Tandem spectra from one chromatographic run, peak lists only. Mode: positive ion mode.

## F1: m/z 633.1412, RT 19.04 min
mz  I [%]
633.1486  100
631.4336  29
631.3592  6
630.4847  7
630.2066  5
614.2446  5
564.4780  8
561.8735  5
541.3708  6
374.1025  7
373.0997  8
357.0673  7
342.0357  6
327.3150  6
316.7322  5
282.0422  5
245.1758  6
244.1578  6
227.0433  6
223.0596  6
186.1345  6
175.1304  5

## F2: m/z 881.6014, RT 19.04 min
mz  I [%]
879.5582  22
877.6998  20
877.6168  18
857.7886  21
841.0126  17
794.5485  19
689.3492  18
627.4614  18
587.5141  23
557.8140  21
459.2851  22
456.3058  18
455.3117  22
402.2859  18
343.9784  23
327.2810  17
317.1291  18
315.8650  21
233.1749  34
219.1381  18
217.1047  100
97.0303  20

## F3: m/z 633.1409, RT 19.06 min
mz  I [%]
633.1490  100
631.4356  11
619.4890  2
617.1530  2
615.5865  3
509.1637  3
451.2638  2
446.1060  2
436.0860  2
373.1023  3
372.1202  3
357.0670  4
356.0685  3
355.0647  4
328.0713  2
286.0020  3
281.0496  2
226.0509  2
225.0376  2
224.0661  2
223.0622  3
121.0690  2

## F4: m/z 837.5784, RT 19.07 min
mz  I [%]
837.5875  100
834.5880  8
833.6138  7
832.7949  7
782.3361  8
773.3210  9
580.4429  6
574.2830  7
553.3658  6
482.4153  7
406.3308  7
404.3201  9
394.2381  9
328.7386  8
294.9521  8
293.1465  7
270.9747  7
265.2193  8
202.0562  6
173.0686  6
93.1236  6
78.0217  8

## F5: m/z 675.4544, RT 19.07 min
mz  I [%]
673.4539  33
673.1143  34
672.9129  29
672.4535  31
671.5189  100
656.3901  38
655.1312  38
637.9896  28
631.4357  28
618.6174  30
549.4117  30
545.4069  35
501.3655  41
455.3177  33
453.3915  36
407.2751  30
403.1643  38
266.2154  38
188.0236  39
186.1289  40
185.1526  30
184.0816  38

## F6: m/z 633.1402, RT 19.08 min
mz  I [%]
633.1492  100
631.4381  27
630.0807  4
629.4813  6
599.5241  3
578.4974  4
517.1259  3
429.9807  3
374.0995  5
373.0979  4
359.0570  4
358.1487  4
357.0570  4
356.0596  5
355.0711  4
302.0599  4
281.1299  3
256.1825  5
225.0538  7
224.0636  4
210.0903  3
173.0771  4

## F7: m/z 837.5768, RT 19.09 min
mz  I [%]
835.5136  87
834.4438  85
808.0638  94
792.5287  83
771.5781  80
712.5549  74
656.1756  87
600.2456  83
521.6802  91
461.4282  83
446.3707  87
409.2898  83
406.2794  83
384.2481  85
345.2785  85
320.8862  78
250.1496  100
215.1402  94
173.0748  80
161.0941  83
147.1127  98
146.1198  87

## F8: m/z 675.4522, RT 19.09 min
mz  I [%]
673.5632  67
673.5229  89
673.4343  39
673.0881  100
672.5905  77
656.5377  53
550.7839  61
521.3939  89
517.6918  55
455.3093  47
417.3098  56
284.2220  83
265.2030  65
261.1217  80
248.2392  53
244.2631  71
237.0045  67
235.1573  58
217.1124  55
210.9134  65
199.0907  55
151.1108  59

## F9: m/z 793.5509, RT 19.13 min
mz  I [%]
789.6528  100
789.6107  82
741.6390  82
739.9396  82
736.5146  85
647.5684  74
564.4764  68
562.3598  80
521.8358  83
518.3129  75
456.3102  74
448.2111  88
401.1492  68
394.2150  68
374.7686  83
369.9867  98
357.1519  75
337.2892  69
249.0997  82
244.1517  69
235.1517  68
233.1111  72

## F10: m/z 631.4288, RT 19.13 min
mz  I [%]
629.4582  72
628.9134  63
628.3922  60
614.5903  64
605.4221  58
563.4617  100
561.3408  69
517.0047  70
455.3056  63
445.1109  94
377.2696  58
375.2735  60
371.1057  58
355.0673  66
317.2179  73
299.0447  63
286.0005  69
271.1193  64
267.9886  64
235.1669  63
223.0626  63
186.1264  75

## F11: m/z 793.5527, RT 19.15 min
mz  I [%]
793.5618  100
755.5516  2
715.6879  3
680.9395  2
564.4801  3
563.3788  2
435.2675  2
388.9248  2
361.1874  2
360.7374  3
357.1663  3
321.2358  2
306.1697  3
301.2062  2
262.2004  2
252.1747  2
239.2344  3
203.1724  2
194.1231  2
181.0105  2
158.1220  2
146.1126  2

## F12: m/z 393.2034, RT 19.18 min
mz  I [%]
391.3223  44
391.2800  100
391.2404  79
391.1915  72
390.2531  52
361.3505  43
350.1522  42
349.1770  38
337.3255  37
305.9576  52
268.2557  40
247.2089  42
186.1439  37
179.1011  47
168.1320  55
149.0239  53
146.0622  43
142.1225  47

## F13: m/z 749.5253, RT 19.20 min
mz  I [%]
749.5360  100
747.5519  3
746.5781  4
745.5945  3
745.5495  4
745.0899  3
712.3821  12
711.3768  25
710.3853  26
709.3776  58
708.9724  3
695.3532  2
687.3698  2
587.5236  2
581.3357  3
567.6109  2
558.0019  3
496.3247  3
348.7234  2
315.1507  3
244.1733  3
223.0595  3

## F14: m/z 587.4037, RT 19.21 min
mz  I [%]
587.4094  100
585.6292  4
585.3835  5
584.8972  5
584.4016  6
542.3901  5
501.3793  6
475.2684  5
442.3141  5
433.0202  5
405.3216  5
351.3264  5
345.1163  5
291.2924  4
265.1093  5
256.1510  7
252.1434  5
250.8965  5
246.1241  5
185.0417  5
173.0750  13
158.0921  5

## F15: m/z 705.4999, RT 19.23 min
mz  I [%]
705.5080  100
703.4419  5
703.3713  4
702.5603  8
702.4117  4
701.6058  5
701.5246  5
640.9736  6
504.8249  4
452.3660  4
447.2665  4
391.1296  4
369.8058  4
366.2394  4
348.3029  4
274.1717  4
247.8284  4
233.1926  4
215.1430  4
213.1652  4
185.1199  4
173.0789  4

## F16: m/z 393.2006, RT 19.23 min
mz  I [%]
391.2376  90
390.3270  76
352.1096  100
337.9100  59
335.2224  61
327.3071  61
323.7053  69
306.2286  86
269.2635  59
243.2034  64
233.7735  63
229.1043  75
225.9070  68
217.1035  59
212.1638  61
207.1349  61
206.9974  63
139.1317  73
116.0969  69

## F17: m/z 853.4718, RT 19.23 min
mz  I [%]
853.4826  100
851.5887  14
769.6714  10
750.5695  10
644.5009  9
564.4749  10
563.4728  15
484.2520  13
483.2546  20
465.2367  11
439.2485  10
411.3191  11
394.2253  10
393.2226  15
391.1862  14
327.9304  9
299.0714  10
221.1073  10
209.1911  10
135.1112  9
118.9690  9
117.0834  9

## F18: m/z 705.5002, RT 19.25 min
mz  I [%]
705.5100  100
703.3872  4
701.5396  3
701.4889  3
663.0771  3
563.5680  3
490.3076  3
467.1368  3
408.2558  3
355.0780  3
353.2351  3
344.7131  3
322.2105  3
289.1830  3
278.1544  3
277.1429  3
229.1588  3
207.2125  3
197.1553  3
176.1379  3
131.0861  3
107.0851  3

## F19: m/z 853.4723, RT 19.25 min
mz  I [%]
853.4844  100
851.7354  12
851.5671  8
851.5207  15
837.5520  8
831.5433  8
820.4685  9
581.4120  8
484.2567  13
483.2470  38
400.3716  8
394.2327  15
393.2188  30
391.1875  8
361.1005  9
333.1833  8
311.1809  8
217.1008  8
195.9549  8
195.1227  8
167.0291  10
121.1040  9

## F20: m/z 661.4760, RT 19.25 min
mz  I [%]
661.4834  100
659.8930  7
659.6527  5
634.9066  5
581.0234  6
546.4300  7
546.0253  6
514.1342  6
510.4535  7
485.8883  6
410.2570  6
407.1426  6
355.9599  7
289.8909  6
283.2633  7
241.1006  6
218.0991  5
217.0920  5
209.0301  7
186.1180  6
173.0780  5
153.1017  6

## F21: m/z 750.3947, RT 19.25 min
mz  I [%]
747.5670  8
729.4240  8
713.4007  7
712.3813  22
711.5037  7
711.3835  63
710.3818  74
709.6520  9
709.3802  100
709.0795  8
693.3546  11
617.5090  7
599.0956  8
554.2886  8
509.1368  8
456.3206  8
455.2969  7
367.2805  8
365.1361  7
315.1399  7
302.7177  8
95.0853  9

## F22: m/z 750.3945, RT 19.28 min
mz  I [%]
748.5278  12
721.5047  7
712.3873  33
711.3749  43
710.3828  27
709.3785  100
695.3558  7
694.3308  7
693.3328  11
635.3286  7
618.0143  6
394.1951  7
319.2259  7
302.2092  7
229.1440  6
214.1549  8
210.9989  7
184.0818  7
173.0636  7
167.0653  7
149.1333  7
127.0321  8

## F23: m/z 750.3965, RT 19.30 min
mz  I [%]
747.5179  8
746.7974  7
746.7593  7
712.3680  29
711.3862  62
710.3875  65
709.3798  100
693.3438  17
685.6650  7
660.1036  8
640.9099  7
621.3988  8
553.3371  7
543.4850  7
397.2123  8
356.2873  7
352.1964  7
323.1764  7
322.1753  8
205.1750  10
167.9051  8
157.1027  7

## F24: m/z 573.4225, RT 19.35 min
mz  I [%]
573.4293  100
571.5195  10
557.4559  5
539.3851  5
517.4564  6
514.1158  5
477.5051  5
441.2947  5
434.7692  5
429.9229  5
399.0304  5
395.3175  7
363.3657  5
358.3031  5
339.0124  5
311.2615  5
302.0911  5
296.0845  6
258.9776  7
227.0484  6
217.1051  5
173.0857  7

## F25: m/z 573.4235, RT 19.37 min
mz  I [%]
571.4664  77
571.3598  67
569.3668  74
539.3627  81
528.4263  68
504.3162  72
492.1079  79
463.3120  72
440.3864  68
438.3838  89
421.2106  72
419.5170  88
374.3369  81
368.9726  82
322.2072  63
302.2058  65
285.8084  97
245.0667  100
236.9772  77
189.1226  72
176.8282  97
124.9476  82

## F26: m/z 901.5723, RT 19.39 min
mz  I [%]
901.5846  100
899.8003  4
899.6909  4
899.5710  27
852.6080  4
800.2926  4
620.3320  4
570.3361  6
481.3676  4
469.2888  5
460.3478  4
455.3119  4
441.2916  7
355.0970  4
347.2197  4
315.1578  4
306.0690  4
265.2001  4
239.2254  4
224.1280  4
219.1086  4
97.0205  4

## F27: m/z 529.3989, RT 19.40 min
mz  I [%]
529.4047  100
527.3857  7
527.3173  6
526.8216  7
472.7940  6
467.9161  5
467.0855  5
461.2878  6
457.3973  5
455.9426  7
371.1743  6
345.2014  5
289.1664  6
256.1096  6
239.1515  9
222.1538  5
171.1183  6
161.0135  5
155.0710  5
142.1106  5
139.0756  5
129.9901  5

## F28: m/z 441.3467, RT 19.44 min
mz  I [%]
441.3529  100
439.7555  7
439.4115  11
439.2639  6
439.2089  6
438.7710  7
438.4088  10
424.9726  8
421.3608  7
398.4820  6
395.9393  6
338.1445  6
300.9058  7
291.9482  7
287.8577  8
284.9944  6
276.0538  9
246.2020  9
228.1024  8
191.1809  6
171.0036  6
129.9924  8

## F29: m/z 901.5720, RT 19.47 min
mz  I [%]
901.5849  100
899.6796  2
899.5672  6
897.5410  1
888.9080  1
887.7289  1
855.6053  1
821.5471  1
775.5484  1
767.6312  1
524.2891  1
484.3806  1
471.3150  1
469.2896  3
455.2714  1
442.3517  2
436.3316  1
405.3056  1
402.2539  1
401.2845  2
199.1106  1
139.1460  1

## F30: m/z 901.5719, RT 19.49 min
mz  I [%]
899.5726  100
899.2534  36
899.1639  32
897.6055  41
884.1923  36
875.5894  34
739.5335  30
687.4291  39
615.5131  33
585.3355  75
571.2985  47
469.3056  39
442.2986  33
441.2914  45
429.2718  41
401.2965  32
369.2674  30
235.1348  30
230.9342  30
189.0487  32
144.0534  31
110.0279  30

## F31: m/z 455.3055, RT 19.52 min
mz  I [%]
455.3101  100
453.4015  6
453.3186  4
422.7313  5
371.0244  8
364.2809  6
353.1603  8
245.1756  9
240.1373  7
205.1576  7
201.1265  8
195.8658  8
175.0170  7
152.9909  5

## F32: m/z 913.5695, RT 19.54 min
mz  I [%]
911.8559  76
911.7428  58
911.6404  100
911.5703  61
909.8371  72
909.7919  71
909.6877  55
838.8887  65
741.4534  60
685.4483  54
544.3892  54
505.3761  55
495.3403  59
481.3698  91
388.2578  62
280.1764  67
253.1492  58
173.1341  54
145.0991  54
109.0632  59
105.0740  56
100.1069  81

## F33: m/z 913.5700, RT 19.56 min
mz  I [%]
913.5817  100
911.7991  6
911.5892  5
774.5892  4
720.1947  4
601.3974  6
573.4009  6
567.1600  5
485.3269  4
481.3530  4
473.2611  6
468.2603  6
437.2506  5
344.2993  5
265.2291  5
253.1904  4
252.1243  4
251.1581  5
244.1638  6
234.1513  4
210.9800  5
154.1749  5

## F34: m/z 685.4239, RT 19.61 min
mz  I [%]
683.8003  50
683.6159  81
683.4648  100
674.7620  58
664.4370  50
655.4378  49
626.0066  44
582.2626  69
532.1162  48
531.4642  49
497.2582  48
458.5519  54
444.3763  47
440.1862  48
435.3679  48
347.3015  44
330.7269  61
314.2188  50
302.6800  49
231.1400  48
223.8064  54
147.1154  44

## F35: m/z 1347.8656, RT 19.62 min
mz  I [%]
1347.8788  23
1341.6051  5
1217.4377  6
1010.6081  5
981.5616  6
923.5887  6
914.6948  5
908.0251  6
890.9822  5
695.5875  7
689.5148  9
688.5292  5
688.4431  5
687.4321  12
686.5303  6
686.4382  38
685.4355  100
671.5876  6
597.8451  5
572.9776  6
503.8204  6
467.2019  5

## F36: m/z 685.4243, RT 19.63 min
mz  I [%]
683.8885  77
683.6863  100
683.6275  98
683.4314  84
683.1652  84
681.6928  89
681.5259  82
661.1777  87
660.0983  84
635.3336  85
628.2145  85
577.6848  89
563.6820  97
522.2449  77
450.5020  79
434.3757  76
431.9399  94
425.2645  87
423.1942  82
411.2862  79
396.3319  84
237.1029  85

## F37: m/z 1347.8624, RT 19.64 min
mz  I [%]
1347.8763  12
1337.6344  3
904.5674  3
903.5844  4
902.5784  4
901.5758  4
805.5775  4
690.6249  3
688.4533  4
687.4441  11
687.3247  4
686.5702  4
686.4356  42
686.3080  4
685.5908  3
685.4344  100
685.1436  4
684.5811  3
683.3005  3
683.1652  3
609.7197  5
606.4508  3

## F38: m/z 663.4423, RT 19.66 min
mz  I [%]
663.4493  100
661.5113  22
661.4479  11
608.3947  24
607.3932  22
607.3077  10
551.3320  14
517.4336  10
496.2676  17
495.2625  81
477.9226  10
451.7949  9
445.2821  11
439.1973  31
383.1336  14
357.0984  10
310.3016  10
217.1036  17
216.1485  9
213.9711  10
173.1209  10
97.0733  10

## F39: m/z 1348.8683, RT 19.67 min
mz  I [%]
1346.0750  4
924.5737  4
913.5845  5
901.5732  6
690.3412  3
687.4428  20
687.3268  3
686.6185  3
686.4391  61
686.3030  5
685.5724  3
685.4333  100
684.6527  3
683.2421  4
676.1278  3
560.7879  4
503.3772  5
502.1187  4
479.4294  4
416.0461  3
396.1054  3
365.6571  4

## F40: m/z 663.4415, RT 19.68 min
mz  I [%]
663.4490  100
661.4413  17
660.4312  8
608.3828  24
607.3893  27
553.3440  10
552.3325  16
551.3200  11
515.3032  8
497.2621  13
496.2666  31
495.2618  48
491.2861  8
440.1964  15
439.2003  22
429.2833  8
427.3225  9
415.9567  8
410.0994  8
383.1302  14
364.1627  7
186.1233  9

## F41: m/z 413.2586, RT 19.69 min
mz  I [%]
413.2614  100
411.3412  21
411.3107  13
411.2773  11
410.3211  7
398.9547  7
371.1551  7
361.3347  6
351.3668  7
322.6963  7
304.1494  6
301.1421  7
258.7341  6
190.9111  7
171.0087  10
158.9662  8
157.1048  6
129.9717  7
69.9123  7

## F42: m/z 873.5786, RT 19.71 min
mz  I [%]
871.6869  10
711.5206  6
550.4907  5
549.4918  4
488.3358  4
481.3660  7
456.3188  4
441.3013  6
413.2690  7
369.2589  6
326.2762  4
325.2711  8
315.1473  4
299.2547  8
297.2437  4
217.1714  5
217.1050  100
217.0043  4
216.9112  5
215.1327  5
211.1189  10
128.0414  5

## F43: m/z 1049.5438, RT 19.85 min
mz  I [%]
1003.5353  7
936.5905  8
917.6016  7
916.5925  10
915.5923  9
914.5850  28
913.5842  52
686.4438  24
685.4360  100
504.8434  8
469.9330  7
393.2943  57
385.2947  7
383.2811  6
364.9194  9
358.9630  7
298.7827  7
270.3296  11
265.9575  9
238.1459  7
183.0165  7
106.9615  7

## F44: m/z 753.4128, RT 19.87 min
mz  I [%]
751.5390  13
751.4930  18
750.5596  9
750.5016  8
731.7937  9
712.3737  11
711.3589  20
710.3915  22
709.3730  12
687.4474  12
687.4124  9
686.9561  11
686.4315  38
685.4348  100
677.8260  10
499.5749  9
423.2628  9
393.2966  13
388.1906  9
197.0205  8
135.0048  9
117.0920  8

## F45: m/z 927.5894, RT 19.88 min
mz  I [%]
927.5929  22
925.5869  6
924.0359  6
923.0280  6
854.0656  8
787.8339  8
702.8803  7
685.4189  12
675.2840  6
327.2278  7
311.9323  9
274.9830  9
265.9703  8
264.1698  8
263.2002  7
262.1408  8
261.1285  100
257.9662  7
243.9418  10
226.9488  9
220.9120  6
197.9659  7

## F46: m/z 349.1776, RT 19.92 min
mz  I [%]
349.1822  100
347.2203  10
347.1745  9
347.1077  6
339.7785  6
214.9649  7
176.9814  7
135.1020  6
120.0918  7

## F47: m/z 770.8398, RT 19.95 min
mz  I [%]
736.5826  9
702.8459  11
635.8638  7
634.8727  34
567.8879  15
566.8868  32
502.8856  7
498.8937  36
469.3196  10
430.9132  30
413.2815  8
362.9147  18
357.1620  8
348.2804  8
295.0131  8
294.9359  15
226.9972  7
226.9506  100
226.8713  9
184.0786  8
164.1219  7
158.9639  38

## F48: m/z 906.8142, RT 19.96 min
mz  I [%]
903.6014  11
903.5596  12
902.5788  13
770.8481  23
730.6094  10
702.8564  22
685.4398  11
635.8786  11
634.8807  24
566.8915  13
459.1474  11
430.9059  23
362.9251  45
294.9402  18
227.9587  17
226.9497  100
226.8653  10
167.1883  13
158.9588  12
156.0860  10
145.1540  12
145.0494  11

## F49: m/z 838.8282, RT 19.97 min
mz  I [%]
835.7048  3
835.5322  4
794.9133  3
770.8645  4
702.8596  6
687.4274  3
685.4364  6
634.8745  7
566.8865  12
498.9062  4
430.9102  12
362.9211  11
353.1345  3
294.9412  6
227.9539  5
226.9506  29
175.0794  4
175.0330  3
174.0836  11
173.0781  100
169.9513  3
158.9632  6

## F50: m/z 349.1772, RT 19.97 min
mz  I [%]
349.1818  100
347.2652  4
347.1790  8
333.7489  7
315.3204  6
311.1215  5
215.0413  7
215.0179  5
205.1492  6
129.9924  5

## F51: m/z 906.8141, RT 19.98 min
mz  I [%]
906.8249  10
903.6816  8
902.5943  16
902.5487  9
838.8600  9
824.0194  8
770.8505  18
702.8588  21
636.8798  8
634.8802  19
597.9714  9
566.8997  23
498.8993  9
431.9060  11
430.9093  23
362.9231  48
299.0136  8
294.9304  20
243.1023  8
226.9500  100
158.9601  28
157.0228  11

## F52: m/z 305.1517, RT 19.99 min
mz  I [%]
302.8812  90
302.0642  100
301.9536  83
233.9326  59
188.0623  63
164.9216  90
161.8483  83
155.1158  70
149.0217  64
113.9605  85
104.0221  66
74.9014  71
62.0519  70

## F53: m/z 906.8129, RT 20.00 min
mz  I [%]
770.8430  20
702.8547  20
643.1950  6
635.8717  8
634.8768  30
567.8555  7
566.8934  15
498.8986  15
498.2607  6
431.9446  7
430.9073  20
362.9247  27
294.9416  14
289.0280  6
228.9504  7
226.9507  100
216.9312  7
169.0549  6
161.1148  6
158.9645  9
138.1408  8
66.0967  8

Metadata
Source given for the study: Microbial and fungal isolates from lichen
MS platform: maXis
Study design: Microbial isolates (bacteria, fungi, cyanobacteria) were cultured from a Peltigera hymenina lichen on different agar media and extracted for LC-MS/MS. The data were co-networked with lichen scrape spectra to assign molecules to producer microbes.
Preparation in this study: Agar plugs extracted with 4:1 ethyl acetate-methanol plus 0.1% TFA, sonicated, dried, resuspended in acetonitrile; UHPLC Kinetex C18 with water/acetonitrile formic acid gradient, maXis Q-TOF, ESI positive, data-dependent MS/MS.
Material: agar culture extract
Study: Lichen isolates
